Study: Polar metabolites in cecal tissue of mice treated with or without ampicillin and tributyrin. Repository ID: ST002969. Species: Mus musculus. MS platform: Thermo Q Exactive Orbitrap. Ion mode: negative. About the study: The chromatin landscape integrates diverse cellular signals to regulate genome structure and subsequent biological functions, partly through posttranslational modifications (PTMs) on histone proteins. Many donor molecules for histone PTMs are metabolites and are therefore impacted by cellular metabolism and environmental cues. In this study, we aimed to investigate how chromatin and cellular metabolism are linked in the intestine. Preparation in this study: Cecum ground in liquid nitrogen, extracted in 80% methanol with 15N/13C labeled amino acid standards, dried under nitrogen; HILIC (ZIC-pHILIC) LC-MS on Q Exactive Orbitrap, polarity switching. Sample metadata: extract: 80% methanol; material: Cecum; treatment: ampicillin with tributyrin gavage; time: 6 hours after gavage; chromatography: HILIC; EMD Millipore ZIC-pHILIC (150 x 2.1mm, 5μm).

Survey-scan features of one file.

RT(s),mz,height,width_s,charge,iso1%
131,300.263,1.3e5,9,-,-
131,120.057,1.2e5,5,-,-
131,431.184,1.1e5,12,-,-
131,130.087,1.0e5,129,-,-
131,323.259,8.6e4,11,-,-
131,339.327,8.5e4,16,-,-
131,67.176,7.2e4,9,-,-
131,367.285,6.7e4,11,-,-
131,233.432,6.7e4,19,-,-
131,211.134,6.5e4,16,-,-
131,492.310,4.7e5,7,-,-
131,616.399,4.2e5,9,1,50
131,554.290,3.7e5,11,-,-
131,556.304,3.5e5,11,-,-
131,566.289,3.4e5,9,-,-
131,518.289,3.3e5,9,-,-
131,540.273,3.1e5,9,-,-
131,780.554,3.0e5,16,1,49
131,572.373,2.9e5,7,-,-
131,544.341,2.7e5,9,-,-
131,669.439,2.6e5,7,-,-
131,599.526,2.4e5,9,-,-
131,814.537,2.4e5,9,-,-
131,839.600,2.4e5,12,-,-
131,522.323,2.3e5,12,-,-
131,502.293,2.2e5,7,-,-
131,538.321,2.0e5,11,-,-
131,607.495,1.2e5,7,-,-
133,128.010,4.9e5,14,-,-
133,223.028,4.7e5,16,-,-
133,267.233,3.5e5,12,-,-
133,419.302,2.8e5,16,-,-
133,314.216,1.9e5,7,-,-
133,300.200,1.7e5,7,-,-
133,325.238,1.7e5,11,-,-
133,389.291,1.6e5,14,-,-
133,233.155,1.5e5,18,-,-
133,234.150,1.4e5,9,-,-
133,297.047,1.2e5,16,-,-
133,373.296,1.2e5,7,-,-
133,71.014,9.3e4,74,-,-
133,269.131,8.0e4,7,-,-
133,286.273,6.7e4,12,-,-
133,224.028,6.6e4,14,-,-
133,718.482,4.5e5,12,-,-
133,477.344,4.3e5,14,-,-
133,732.497,3.9e5,11,-,-
133,583.495,3.9e5,11,-,-
133,836.581,3.4e5,18,-,-
133,450.269,3.0e5,7,-,-
133,782.534,1.8e5,18,-,-
133,468.243,1.5e5,12,-,-
133,480.273,1.1e5,9,-,-
134,170.021,2.9e5,12,-,-
134,240.059,2.1e5,18,-,-
134,251.201,1.9e5,12,-,-
134,343.228,1.9e5,11,-,-
134,286.185,1.4e5,9,-,-
134,267.197,9.2e4,12,-,-
134,415.270,9.0e4,12,-,-
134,361.260,7.7e4,12,-,-
134,258.242,7.3e4,11,-,-
134,317.212,6.0e4,14,-,-
134,391.290,5.4e4,11,-,-
135,696.497,4.8e5,12,-,-
135,728.524,4.3e5,12,1,38
135,557.479,3.7e5,11,-,-
135,867.559,3.6e5,19,-,-
135,510.320,3.0e5,7,-,-
135,771.574,2.9e5,11,-,-
135,712.529,2.7e5,12,-,-
135,734.477,2.5e5,12,1,59
135,449.150,2.2e5,9,-,-
135,874.559,2.2e5,18,-,-
135,692.466,2.2e5,9,-,-
135,710.511,1.9e5,11,-,-
135,834.566,1.8e5,12,-,-
135,714.543,1.6e5,11,-,-
135,532.305,1.6e5,11,-,-
135,478.258,1.4e5,9,-,-
136,319.228,2.7e5,12,-,-
136,239.202,1.1e5,11,-,-
136,249.186,1.0e5,7,-,-
136,197.118,6.2e4,7,-,-
136,838.597,3.8e5,18,-,-
136,686.514,3.2e5,9,-,-
136,809.554,1.7e5,16,-,-
136,686.479,1.4e5,16,-,-
136,447.297,1.3e5,11,-,-
136,689.498,9.3e4,16,-,-
138,293.212,2.5e5,16,1,18
138,235.170,1.1e5,12,-,-
138,91.040,6.3e4,9,-,-
138,812.581,4.6e5,18,1,51
138,822.578,3.7e5,32,-,-
138,756.554,3.4e5,29,-,-
138,814.597,3.1e5,23,-,-
138,558.482,1.7e5,7,-,-
138,466.227,1.4e5,12,-,-
138,823.533,1.1e5,13,-,-
138,512.307,1.1e5,14,-,-
138,754.504,8.4e4,7,-,-
140,223.170,5.0e5,11,1,19
140,269.212,4.7e5,14,1,14
140,225.186,3.9e5,12,1,21
140,269.139,2.6e5,13,-,-
140,213.186,1.2e5,13,-,-
140,243.196,1.1e5,11,-,-
140,241.039,8.5e4,11,-,-
140,272.169,5.3e4,11,-,-
140,788.581,5.1e5,21,1,58
140,786.566,3.6e5,25,1,44
140,621.438,1.5e5,16,-,-
140,814.525,1.1e5,14,-,-
140,816.613,1.0e5,18,-,-
141,241.181,3.9e5,11,1,20
141,257.176,1.4e5,9,1,17
141,221.155,8.8e4,11,-,-
142,531.273,4.0e5,16,-,-
142,511.305,3.5e5,14,-,-
142,557.289,2.0e5,9,-,-
142,592.364,1.8e5,14,-,-
142,503.189,1.6e5,7,-,-
142,696.470,1.1e5,18,-,-
142,619.421,9.9e4,13,-,-
142,823.579,9.8e4,7,-,-
142,758.535,8.4e4,14,-,-
143,99.045,1.2e5,18,-,-
143,211.046,9.7e4,11,-,-
143,258.153,8.4e4,11,-,-
144,471.333,4.3e5,16,1,31
144,816.576,4.0e5,29,1,65
144,688.492,2.3e5,20,-,-
144,849.548,1.7e5,25,-,-
144,758.570,1.6e5,25,-,-
144,645.450,1.3e5,29,-,-
144,529.257,1.1e5,11,-,-
144,607.420,7.6e4,18,-,-
144,469.317,7.1e4,7,-,-
145,59.014,1.6e5,16,-,-
145,197.155,1.4e5,13,1,14
145,155.071,7.2e4,18,-,-
145,849.606,1.7e5,32,-,-
145,513.289,8.2e4,11,-,-
145,584.327,6.7e4,7,-,-
145,579.356,5.9e4,13,-,-
147,195.139,2.2e5,11,1,17
147,237.150,1.4e5,9,-,-
147,61.008,1.2e5,11,-,-
147,279.197,1.0e5,13,1,25
147,249.150,9.6e4,9,-,-
147,162.023,8.4e4,14,-,-
147,113.061,6.6e4,18,-,-
147,869.558,3.5e5,11,-,-
147,442.191,2.2e5,13,-,-
147,524.279,1.9e5,13,-,-
147,592.866,1.4e5,13,-,-
147,854.499,9.4e4,11,-,-
147,669.451,8.4e4,25,-,-
147,505.257,7.1e4,11,-,-
147,702.510,5.9e4,11,-,-
147,866.590,5.7e4,13,-,-
149,215.165,4.0e5,11,1,11
149,244.138,1.6e5,11,1,13
149,273.135,6.6e4,11,-,-
149,871.534,3.6e5,13,1,56
149,607.386,1.9e5,18,1,41
149,481.257,1.2e5,9,-,-
149,830.500,1.1e5,11,-,-
149,593.874,1.1e5,11,-,-
149,869.518,1.0e5,13,-,-
149,519.317,8.8e4,11,-,-
149,501.174,8.7e4,9,-,-
149,797.518,8.4e4,11,-,-
149,480.310,7.5e4,13,-,-
149,527.359,5.7e4,11,-,-
150,256.101,1.9e5,9,1,19
150,185.118,1.2e5,9,-,-
150,193.123,6.9e4,11,-,-
150,247.135,5.6e4,13,-,-
150,59.985,5.6e4,25,-,-
151,495.279,2.3e5,15,-,-
151,806.499,1.9e5,18,-,-
151,465.286,1.4e5,13,-,-
151,873.547,1.3e5,16,-,-
151,829.491,1.2e5,11,-,-
151,515.305,1.1e5,15,-,-
152,211.134,9.6e4,9,-,-
152,288.128,5.9e4,9,-,-
153,593.370,4.2e5,18,-,-
153,847.535,3.7e5,16,1,78
153,779.569,1.7e5,18,-,-
153,732.564,1.5e5,24,-,-
153,782.499,1.2e5,22,1,61
153,845.517,7.5e4,15,-,-
153,580.364,6.9e4,7,-,-
153,676.456,5.7e4,13,-,-
153,479.161,5.7e4,11,-,-
153,615.390,5.5e4,9,-,-
154,253.145,2.0e5,13,1,18
154,313.238,1.4e5,16,1,20
154,315.254,9.8e4,13,1,20
154,236.078,6.4e4,9,-,-
154,476.278,4.4e5,15,1,28
154,637.396,4.1e5,18,1,41
154,784.515,4.0e5,20,1,53
154,791.552,2.6e5,18,-,-
154,525.140,2.5e5,15,1,38
154,538.321,2.1e5,16,-,-
154,478.294,1.6e5,13,-,-
154,842.591,1.3e5,22,-,-
154,821.521,1.1e5,20,-,-
154,871.656,1.1e5,18,-,-
154,631.278,9.0e4,13,-,-
154,484.120,7.0e4,7,-,-
154,583.188,5.7e4,9,-,-
156,349.002,4.3e5,11,1,16
156,132.057,2.9e5,7,-,-
156,173.118,1.7e5,9,-,-
156,169.123,1.7e5,11,-,-
156,131.036,1.4e5,20,-,-
156,136.052,1.2e5,7,-,-
156,122.036,8.7e4,25,-,-
156,90.010,8.2e4,18,-,-
156,108.020,7.6e4,20,-,-
156,116.025,7.5e4,16,-,-
156,215.129,6.7e4,11,-,-
156,298.148,6.3e4,11,1,30
156,161.083,5.3e4,23,-,-
156,98.036,5.2e4,25,-,-
156,699.494,3.2e5,29,-,-
156,758.498,2.2e5,18,1,35
156,452.280,1.8e5,13,-,-
156,648.425,1.6e5,18,1,39
156,623.380,1.5e5,25,-,-
156,856.662,1.4e5,20,-,-
156,805.491,1.4e5,13,-,-
156,488.268,1.1e5,11,-,-
156,484.238,9.1e4,25,-,-
156,710.425,8.4e4,15,-,-
156,744.519,6.7e4,16,-,-
156,601.230,6.0e4,9,-,-
158,61.008,9.5e4,11,-,-
158,694.430,1.9e5,20,1,51
158,726.457,9.1e4,15,-,-
158,477.250,6.0e4,13,-,-
160,202.054,1.1e5,7,-,-
160,152.035,6.7e4,15,-,-
160,199.043,6.6e4,9,-,-
160,243.196,5.5e4,11,-,-
160,746.555,2.7e5,16,-,-
160,494.258,2.4e5,16,-,-
160,639.411,2.1e5,18,-,-
160,750.579,1.6e5,14,-,-
160,552.301,6.6e4,15,-,-
160,675.487,5.8e4,20,-,-
161,60.977,1.1e5,43,-,-
161,134.072,9.2e4,20,-,-
161,260.107,8.6e4,9,-,-
161,135.045,8.4e4,11,-,-
161,114.936,7.1e4,18,-,-
161,146.072,5.2e4,18,-,-
162,575.359,3.5e5,18,1,35
162,487.328,2.6e5,13,1,30
162,855.659,2.5e5,20,-,-
162,773.582,2.3e5,20,1,40
162,857.675,2.2e5,18,1,56
162,791.596,1.7e5,20,1,34
162,529.283,1.1e5,16,-,-
162,869.573,8.7e4,7,-,-
162,701.561,8.1e4,11,-,-
162,687.332,7.9e4,11,-,-
162,873.670,7.7e4,15,-,-
162,603.354,6.9e4,16,-,-
162,782.571,6.7e4,7,-,-
162,643.491,5.9e4,13,-,-
163,65.014,4.7e5,7,-,-
163,91.030,3.7e5,18,-,-
163,68.014,3.4e5,14,-,-
163,133.052,2.3e5,20,-,-
163,130.041,2.2e5,20,-,-
163,121.052,2.2e5,20,-,-
163,118.041,2.1e5,20,-,-
163,221.082,1.9e5,9,-,-
163,206.028,1.9e5,11,-,-
163,147.068,1.6e5,20,-,-
163,171.067,1.6e5,25,-,-
163,155.108,1.6e5,13,-,-
163,66.010,1.5e5,7,-,-
163,96.057,1.3e5,20,-,-
163,108.057,1.2e5,20,-,-
163,69.009,1.2e5,11,-,-
163,143.071,1.2e5,16,-,-
163,347.071,1.2e5,11,1,30
163,81.046,8.5e4,20,-,-
163,144.057,8.1e4,20,-,-
163,303.081,8.0e4,11,-,-
163,67.030,7.9e4,7,-,-
163,136.017,7.8e4,9,-,-
163,274.124,7.1e4,13,-,-
163,198.078,6.5e4,16,-,-
163,107.038,6.5e4,18,-,-
163,104.026,6.1e4,25,-,-
163,121.041,5.8e4,18,-,-
163,84.029,5.3e4,29,-,-
163,162.067,5.3e4,16,-,-
164,616.471,4.6e5,16,1,46
164,775.598,3.7e5,20,1,49
164,761.547,2.9e5,16,-,-
164,687.544,1.8e5,14,-,-
164,733.549,1.6e5,16,1,41
164,492.243,8.6e4,13,-,-
164,801.613,7.4e4,18,-,-
164,614.456,6.2e4,11,-,-
164,666.399,6.0e4,14,-,-
164,473.282,5.7e4,20,-,-
164,583.257,5.3e4,7,-,-
164,680.415,5.1e4,11,-,-
165,144.046,1.6e5,7,-,-
165,118.030,9.7e4,9,-,-
165,144.992,8.5e4,9,-,-
165,642.487,1.3e5,14,-,-
165,617.406,8.1e4,16,-,-
165,458.222,5.6e4,7,-,-
167,220.061,3.2e5,9,-,-
167,187.098,3.1e5,9,-,-
167,333.008,2.3e5,9,-,-
167,169.087,2.2e5,9,-,-
167,395.164,1.1e5,9,-,-
167,200.093,1.1e5,11,-,-
167,225.008,6.3e4,7,-,-
167,256.101,6.1e4,11,-,-
167,338.197,5.2e4,31,-,-
167,510.290,2.7e5,11,-,-
167,719.535,2.3e5,14,1,38
167,519.145,1.8e5,13,-,-
167,652.457,1.6e5,16,-,-
167,635.416,1.5e5,14,-,-
167,506.289,9.8e4,9,-,-
167,640.417,9.5e4,16,-,-
167,443.211,5.9e4,7,-,-
169,351.218,2.5e5,25,1,23
169,202.091,1.8e5,7,-,-
169,185.118,1.1e5,12,-,-
169,286.622,1.1e5,9,-,-
169,93.010,8.5e4,20,-,-
169,177.092,7.8e4,9,-,-
169,215.165,6.4e4,7,-,-
169,398.266,6.4e4,7,-,-
169,262.124,5.5e4,9,-,-
169,461.250,4.4e5,9,2,54
169,462.257,3.4e5,11,2,71
169,601.177,2.4e5,11,-,-
169,470.349,2.3e5,7,-,-
169,628.326,2.1e5,9,-,-
169,511.291,1.7e5,7,-,-
169,607.421,1.3e5,9,-,-
169,546.394,1.1e5,11,-,-
169,679.404,7.7e4,9,-,-
170,279.614,3.6e5,7,2,30
170,168.030,3.1e5,7,-,-
170,127.113,2.8e5,7,-,-
170,141.092,2.7e5,7,-,-
170,302.599,1.8e5,9,2,36
170,173.118,1.7e5,9,-,-
170,353.234,1.7e5,14,1,27
170,171.056,1.5e5,7,-,-
170,383.244,1.5e5,9,1,28
170,255.133,1.0e5,7,-,-
170,201.113,1.0e5,14,-,-
170,308.635,9.0e4,7,-,-
170,155.071,8.4e4,11,-,-
170,144.103,7.4e4,9,-,-
170,211.098,7.0e4,7,-,-
170,153.092,6.7e4,9,-,-
170,214.109,6.5e4,7,-,-
170,287.223,6.1e4,9,-,-
170,103.040,6.0e4,9,-,-
170,227.129,5.4e4,7,-,-
170,257.176,5.2e4,9,-,-
171,609.365,4.9e5,11,1,32
171,586.317,4.7e5,9,-,-
171,596.392,4.6e5,11,-,-
171,593.370,4.5e5,7,-,-
171,517.283,4.4e5,7,-,-
171,871.467,4.4e5,5,-,-
171,469.267,4.2e5,9,-,-
171,504.310,4.2e5,9,1,46
171,463.284,3.9e5,11,-,-
171,607.350,3.8e5,9,-,-
171,729.239,3.7e5,5,1,33
171,522.356,3.6e5,11,1,37
171,594.376,3.6e5,11,-,-
171,531.300,3.5e5,7,-,-
171,511.328,3.3e5,9,1,36
171,438.272,3.0e5,11,1,32
171,592.362,2.7e5,9,-,-
171,444.333,2.6e5,9,-,-
171,552.368,2.6e5,9,-,-
171,624.425,2.5e5,12,-,-
